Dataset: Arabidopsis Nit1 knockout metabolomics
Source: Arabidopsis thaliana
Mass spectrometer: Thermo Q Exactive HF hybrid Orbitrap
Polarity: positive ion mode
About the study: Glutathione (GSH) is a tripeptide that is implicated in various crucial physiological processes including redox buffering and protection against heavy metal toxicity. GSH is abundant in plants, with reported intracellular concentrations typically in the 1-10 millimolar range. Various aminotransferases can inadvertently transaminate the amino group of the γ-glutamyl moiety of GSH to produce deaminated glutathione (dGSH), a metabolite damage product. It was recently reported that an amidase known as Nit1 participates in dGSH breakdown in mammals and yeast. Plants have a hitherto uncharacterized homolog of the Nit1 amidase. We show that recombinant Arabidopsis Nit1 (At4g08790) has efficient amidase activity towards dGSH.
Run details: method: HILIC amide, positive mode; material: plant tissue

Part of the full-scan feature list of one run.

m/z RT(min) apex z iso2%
117.0911 1.27 2.4e6 - -
792.5626 1.27 3.7e6 1 24
282.1469 1.28 1.6e6 - -
266.1730 1.28 1.5e6 - -
102.0551 1.29 1.8e6 - -
585.4520 1.29 1.6e6 1 11
103.0867 1.29 1.3e6 - -
173.0810 1.29 1.1e6 - -
149.0632 1.30 5.3e6 1 3
785.4605 1.30 1.8e6 1 19
769.4869 1.30 9.5e5 1 25
74.0965 1.30 9.3e5 - -
172.0969 1.31 1.4e6 1 -
104.0707 1.31 1.3e6 - -
236.1139 1.31 1.2e6 - -
230.1754 1.33 4.0e6 1 -
212.1648 1.33 3.0e6 1 -
142.0864 1.33 1.7e6 1 -
400.1243 1.34 5.4e6 1 4
200.1283 1.34 3.4e6 - -
118.0652 1.34 1.9e6 - -
174.1490 1.34 1.5e6 - -
421.0535 1.34 1.0e6 - -
358.0901 1.34 1.9e6 - -
366.0770 1.34 9.1e5 - -
135.0475 1.35 2.4e6 1 -
198.1491 1.35 1.7e6 - -
216.1596 1.35 1.7e6 - -
221.1209 1.36 6.4e6 - -
102.0551 1.36 3.8e6 1 -
114.0551 1.36 3.1e6 - -
142.1228 1.36 2.9e6 - -
203.1103 1.36 2.8e6 - -
250.0027 1.36 2.7e6 - -
129.1023 1.36 1.7e6 - -
204.1056 1.36 1.5e6 - -
130.0649 1.36 1.3e6 - -
184.1334 1.36 1.1e6 - -
160.0758 1.36 7.6e6 1 -
237.0872 1.36 4.9e6 1 -
180.0691 1.36 3.3e6 - -
252.0726 1.36 2.3e6 - -
124.1122 1.36 1.7e6 - -
209.0810 1.36 1.6e6 - -
153.0911 1.36 1.5e6 - -
160.1333 1.36 1.5e6 - -
152.1071 1.36 1.5e6 - -
224.0235 1.36 1.5e6 - -
130.0864 1.36 1.2e6 - -
125.0962 1.36 1.1e6 - -
165.1123 1.36 1.1e6 - -
107.0856 1.36 1.0e6 - -
294.0290 1.37 8.3e6 1 12
156.1021 1.37 5.9e6 - -
335.1605 1.37 4.3e6 1 -
97.0398 1.37 3.3e6 - -
207.1053 1.37 2.6e6 - -
116.0707 1.37 2.2e6 - -
344.0535 1.37 1.9e6 - -
179.1102 1.37 1.8e6 - -
212.0234 1.37 1.6e6 - -
128.1071 1.37 1.6e6 - -
219.0766 1.37 1.6e6 - -
132.1020 1.37 1.5e6 - -
189.0946 1.37 1.5e6 - -
139.0755 1.37 1.4e6 - -
252.0184 1.37 1.3e6 - -
137.0598 1.37 1.3e6 - -
333.1336 1.37 1.1e6 - -
321.1482 1.38 5.8e6 - -
102.1279 1.38 4.9e6 - -
191.0851 1.38 3.9e6 - -
174.1126 1.38 3.7e6 - -
159.1129 1.38 3.5e6 - -
130.1592 1.38 2.4e6 - -
266.0340 1.38 2.0e6 - -
112.0394 1.38 1.8e6 - -
251.0884 1.38 1.7e6 - -
111.0554 1.38 1.2e6 - -
122.0965 1.38 1.1e6 - -
109.1013 1.38 9.8e5 - -
148.0250 1.38 9.7e5 - -
112.0758 1.38 8.8e5 - -
762.5279 1.38 4.0e6 1 -
573.4884 1.38 4.0e6 1 -
579.5353 1.38 1.7e6 1 -
575.5039 1.38 1.7e6 1 -
764.5429 1.38 1.5e6 1 -
194.0671 1.38 1.3e6 - -
60.0447 1.38 1.2e6 - -
745.5022 1.38 9.4e5 1 -
610.2135 1.39 5.3e6 1 9
571.4726 1.39 4.5e6 1 -
760.5127 1.39 4.2e6 1 -
188.0919 1.39 3.1e6 - -
192.0769 1.39 2.4e6 1 -
229.0709 1.39 2.1e6 - -
549.4882 1.39 1.5e6 1 -
593.1870 1.39 1.5e6 1 -
264.1081 1.39 1.4e6 - -
743.4866 1.39 1.0e6 1 -
256.1756 1.40 7.4e6 1 -
84.0445 1.40 7.3e6 1 -
212.1495 1.40 5.7e6 1 -
110.0602 1.40 1.1e6 - -
133.0860 1.40 1.0e6 - -
214.1802 1.40 8.9e5 - -
300.2019 1.40 7.2e6 1 -
144.9823 1.40 4.9e6 - -
354.0679 1.40 3.3e6 1 9
207.0654 1.40 3.1e6 1 -
118.0652 1.40 1.9e6 - -
283.1753 1.40 1.8e6 - -
374.1447 1.40 1.3e6 1 -
84.0445 1.41 2.3e6 - -
524.1767 1.41 1.0e6 1 -
344.2283 1.42 6.2e6 1 2
88.0758 1.42 4.4e6 - -
164.0741 1.42 1.6e6 - -
279.1376 1.43 5.0e6 1 4
388.2544 1.43 3.9e6 1 3
149.0745 1.43 3.8e6 1 5
125.0711 1.43 2.4e6 1 -
111.0554 1.43 2.0e6 - -
261.1270 1.43 1.4e6 1 -
176.0707 1.43 9.6e5 - -
259.0482 1.44 1.0e6 1 -
168.1232 1.45 6.8e6 1 -
432.2807 1.45 1.9e6 1 -
128.0707 1.45 1.8e6 1 -
229.0376 1.45 1.7e6 1 6
61.0399 1.45 1.3e6 - -
213.0638 1.45 1.2e6 1 -
189.0525 1.45 1.1e6 - -
79.0213 1.47 5.1e6 1 12
116.0529 1.47 2.6e6 - -
163.1330 1.47 2.3e6 - -
181.0973 1.47 1.4e6 1 -
89.0712 1.47 1.3e6 - -
194.0306 1.47 8.7e5 - -
61.0399 1.49 1.3e6 - -
252.0183 1.51 2.3e6 1 14
118.0863 1.51 2.2e6 1 -
88.0758 1.52 4.2e6 - -
203.1102 1.53 1.3e6 1 7
118.0652 1.56 1.8e6 - -
410.1305 1.57 1.2e6 1 -
102.0373 1.58 3.8e6 1 5
92.0370 1.58 9.7e5 - -
174.1126 1.61 1.6e6 1 -
158.0271 1.62 4.7e6 1 4
163.1330 1.62 2.3e6 - -
191.0816 1.63 4.7e6 1 -
103.9556 1.63 3.1e6 1 43
116.0707 1.63 1.7e6 - -
123.9645 1.63 1.2e6 - -
126.0550 1.64 1.7e6 1 -
130.1591 1.64 1.8e6 - -
61.0399 1.64 1.2e6 - -
92.0370 1.64 1.0e6 - -
470.2025 1.64 8.8e5 1 -
88.0758 1.65 4.3e6 - -
121.9663 1.65 2.6e6 - -
104.0707 1.65 2.5e6 1 -
121.0397 1.65 1.3e6 - -
170.1177 1.67 4.0e6 - -
151.0788 1.67 3.9e6 1 4
322.0924 1.67 1.3e6 1 -
139.0503 1.68 4.7e6 1 -
123.0475 1.68 1.6e6 - -
121.0398 1.69 2.7e6 1 -
118.0652 1.69 1.8e6 - -
61.0399 1.70 1.2e6 - -
146.0635 1.71 6.1e6 - -
96.0445 1.71 1.3e6 - -
214.2529 1.71 2.2e6 1 -
308.1243 1.71 8.9e5 1 -
130.1591 1.72 1.5e6 - -
121.0398 1.73 2.1e6 - -
238.0995 1.74 1.3e6 1 33
104.0707 1.74 1.1e6 - -
88.0758 1.76 4.2e6 - -
158.0272 1.77 4.4e6 - -
163.1330 1.77 2.2e6 - -
146.0635 1.78 6.1e6 - -
130.1591 1.78 1.5e6 - -
92.0370 1.78 1.2e6 - -
87.0554 1.79 1.2e6 - -
88.0758 1.80 4.1e6 - -
128.0707 1.80 1.0e6 - -
206.1212 1.81 4.6e6 1 5
61.0399 1.85 1.2e6 - -
387.2017 1.85 1.2e6 1 -
137.0631 1.88 3.8e6 - -
116.0707 1.88 2.1e6 1 -
130.1591 1.88 1.7e6 - -
829.2322 1.88 1.3e6 1 20
813.2582 1.88 1.1e6 1 11
144.9823 1.88 3.8e6 - -
158.0272 1.88 3.6e6 - -
119.0526 1.88 1.2e6 1 -
122.0965 1.89 1.2e6 - -
146.0635 1.90 6.3e6 - -
102.0551 1.90 1.3e6 1 -
119.0527 1.91 1.6e6 1 -
303.1343 1.92 1.4e6 1 -
146.0812 1.92 1.3e6 1 -
122.0965 1.93 6.1e6 1 -
808.3028 1.93 3.3e6 1 11
535.1815 1.94 4.4e6 1 5
235.1807 1.94 1.6e6 1 -
282.1549 1.94 1.1e6 1 -
369.1183 1.94 9.0e5 1 -
210.0974 1.95 2.7e6 1 -
91.0543 1.97 1.0e6 - -
168.0656 1.97 1.5e6 1 -
263.1756 1.98 1.2e6 1 -
158.0271 1.99 4.3e6 - -
144.1748 1.99 1.7e6 1 -
180.1020 2.00 2.0e6 1 -
144.9823 2.00 7.1e6 1 -
133.1012 2.01 1.8e6 - -
118.0652 2.03 4.8e6 1 -
147.0441 2.03 3.8e6 1 -
155.0703 2.03 3.5e6 - -
91.0543 2.03 2.9e6 1 -
133.1012 2.04 4.8e6 1 -
179.0739 2.04 4.2e6 1 6
161.0631 2.04 3.9e6 1 4
109.0431 2.04 3.5e6 - -
137.0962 2.04 3.5e6 1 -
137.0599 2.04 2.8e6 - -
109.0455 2.04 2.1e6 - -
419.1553 2.04 1.8e6 1 -
127.1230 2.04 1.7e6 1 -
105.0336 2.04 1.6e6 - -
95.0492 2.04 1.4e6 1 -
316.1393 2.04 1.1e6 1 -
88.0758 2.07 4.2e6 - -
225.0756 2.07 1.5e6 1 -
67.0544 2.07 9.1e5 - -
102.1279 2.08 4.5e6 - -
146.0602 2.08 1.6e6 1 -
207.0766 2.08 1.6e6 1 -
388.2333 2.08 1.4e6 1 -
105.0336 2.08 1.4e6 - -
160.0758 2.08 9.3e5 1 -
223.1331 2.10 6.4e6 1 -
369.1911 2.10 5.6e6 1 -
130.1591 2.10 2.5e6 - -
174.0551 2.10 1.1e6 - -
90.0551 2.11 9.0e5 - -
302.1600 2.12 6.9e6 1 -
107.0856 2.12 2.8e6 - -
392.0746 2.12 2.4e6 1 9
146.0812 2.12 1.9e6 1 -
86.0601 2.12 1.7e6 - -
376.1006 2.12 1.1e6 - -
425.1575 2.13 4.3e6 1 8
183.1381 2.13 3.6e6 1 -
149.0962 2.13 2.1e6 1 -
220.0818 2.13 1.6e6 1 -
205.0708 2.13 1.0e6 - -
165.1275 2.13 7.1e6 1 -
387.2017 2.13 7.0e6 1 4
189.1275 2.13 4.8e6 1 -
147.1169 2.13 2.8e6 - -
432.2595 2.13 2.0e6 1 -
167.1068 2.13 1.9e6 - -
409.1836 2.13 1.9e6 1 -
123.0441 2.13 1.9e6 - -
85.0285 2.13 1.6e6 - -
97.0285 2.13 1.1e6 - -
163.0602 2.13 8.8e5 - -
136.0618 2.16 3.7e6 1 -
180.0868 2.16 4.0e6 1 -
123.0805 2.16 2.0e6 - -
145.0496 2.16 1.9e6 - -
155.1543 2.16 1.9e6 1 -
127.0391 2.16 1.3e6 - -
307.0790 2.16 1.1e6 - -
136.0618 2.17 7.8e6 1 -
285.0971 2.17 5.9e6 1 4
409.1627 2.17 4.8e6 1 8
107.0856 2.17 3.3e6 1 -
526.2651 2.17 3.2e6 1 -
149.1326 2.17 2.7e6 1 -
404.1556 2.17 2.0e6 1 -
195.0622 2.17 2.0e6 - -
393.1886 2.17 1.8e6 1 -
121.1013 2.17 1.8e6 1 -
135.0805 2.17 1.8e6 - -
323.0530 2.17 1.7e6 - -
437.1212 2.17 1.7e6 1 -
101.0598 2.17 1.6e6 - -
263.1128 2.17 1.4e6 - -
92.0370 2.17 1.4e6 - -
421.1471 2.17 1.2e6 1 -
178.0357 2.17 1.1e6 - -
438.0937 2.17 1.1e6 - -
105.0700 2.17 1.0e6 - -
151.1119 2.17 9.2e5 - -
280.1393 2.18 2.8e6 1 -
74.5225 2.18 2.3e6 - -
245.1022 2.18 1.6e6 - -
74.5239 2.18 1.4e6 - -
360.0190 2.18 9.6e5 1 40
103.9556 2.19 1.8e6 - -
121.9663 2.19 1.2e6 - -
416.2645 2.21 1.6e6 1 -
310.1322 2.21 1.3e6 1 -
133.1013 2.23 8.2e6 - -
366.2127 2.23 5.8e6 1 -
88.0758 2.23 4.2e6 - -
319.1503 2.23 3.2e6 1 -
376.1969 2.23 2.2e6 1 -
268.1394 2.23 2.1e6 - -
197.1175 2.23 2.0e6 1 -
169.1225 2.23 1.1e6 - -
157.0973 2.23 9.1e5 - -
187.1331 2.24 1.5e6 1 -
340.0796 2.24 1.0e6 - -
74.0601 2.24 9.2e5 - -
266.1601 2.26 1.3e6 - -
170.1177 2.26 6.7e6 1 -
188.1283 2.26 3.4e6 1 -
385.1861 2.26 1.4e6 - -
206.0662 2.26 1.3e6 - -
147.0765 2.26 8.7e5 - -
173.0712 2.27 5.9e6 - -
175.1483 2.27 1.4e6 1 -
373.0800 2.27 8.7e5 - -
431.3928 2.31 5.9e6 1 4
282.1551 2.31 5.2e6 - -
418.2076 2.31 3.3e6 1 -
316.2122 2.31 1.5e6 1 -
186.0763 2.31 1.4e6 1 -
371.1260 2.31 8.8e5 1 -
288.1445 2.32 6.9e6 1 -
239.1280 2.32 1.7e6 1 -
163.0425 2.32 8.9e5 - -
130.1591 2.34 6.0e6 1 -
243.0978 2.35 2.3e6 1 -
116.1435 2.35 1.8e6 - -
223.1331 2.35 3.5e6 1 -
290.0695 2.35 1.2e6 1 -
189.0395 2.35 1.1e6 - -
170.0813 2.35 9.5e5 - -
402.2127 2.35 9.5e5 - -
345.1448 2.35 8.9e5 - -
121.0683 2.36 2.7e6 - -
224.0767 2.37 6.3e6 1 -
283.1213 2.37 3.5e6 1 4
362.1449 2.37 2.6e6 - -
184.0606 2.37 2.0e6 1 -
183.0654 2.37 1.8e6 - -
321.0772 2.37 1.8e6 1 -
207.1784 2.37 1.5e6 - -
300.1478 2.37 1.4e6 1 -
146.0603 2.37 1.1e6 - -
205.1225 2.37 1.0e6 - -
310.1651 2.38 2.6e6 1 -
316.2121 2.38 2.4e6 1 -
403.3614 2.41 7.2e6 1 4
146.0635 2.41 6.2e6 - -
196.0641 2.41 3.7e6 - -
242.0872 2.41 3.3e6 - -
368.0835 2.41 3.2e6 1 9
118.0652 2.41 3.1e6 - -
535.1814 2.41 1.5e6 - -
171.0765 2.41 1.3e6 - -
188.0919 2.41 1.2e6 - -
305.1499 2.41 1.0e6 - -
142.1228 2.41 8.9e5 - -
156.1020 2.41 8.8e5 - -
239.0916 2.42 8.1e6 1 -
438.1870 2.42 3.1e6 - -
266.1600 2.42 2.6e6 1 -
316.1393 2.42 2.1e6 1 -
147.0439 2.42 1.4e6 - -
130.0500 2.43 7.1e6 - -
124.0871 2.44 9.0e5 - -
284.1495 2.45 1.9e6 1 -
149.1366 2.45 1.8e6 - -
109.0432 2.45 8.7e5 - -
388.2004 2.46 2.2e6 - -
122.0965 2.47 1.4e6 - -
91.0693 2.48 4.5e6 - -
254.1389 2.48 3.7e6 1 -
375.3299 2.49 7.3e6 1 -
164.0741 2.49 3.5e6 - -
101.0598 2.49 2.5e6 1 -
120.0445 2.49 2.2e6 - -
144.1384 2.49 2.1e6 - -
431.3927 2.49 1.3e6 1 -
137.0598 2.49 1.1e6 - -
160.0758 2.49 1.0e6 - -
298.1863 2.50 4.5e6 1 -
257.1021 2.50 2.8e6 - -
328.0665 2.50 2.4e6 1 -
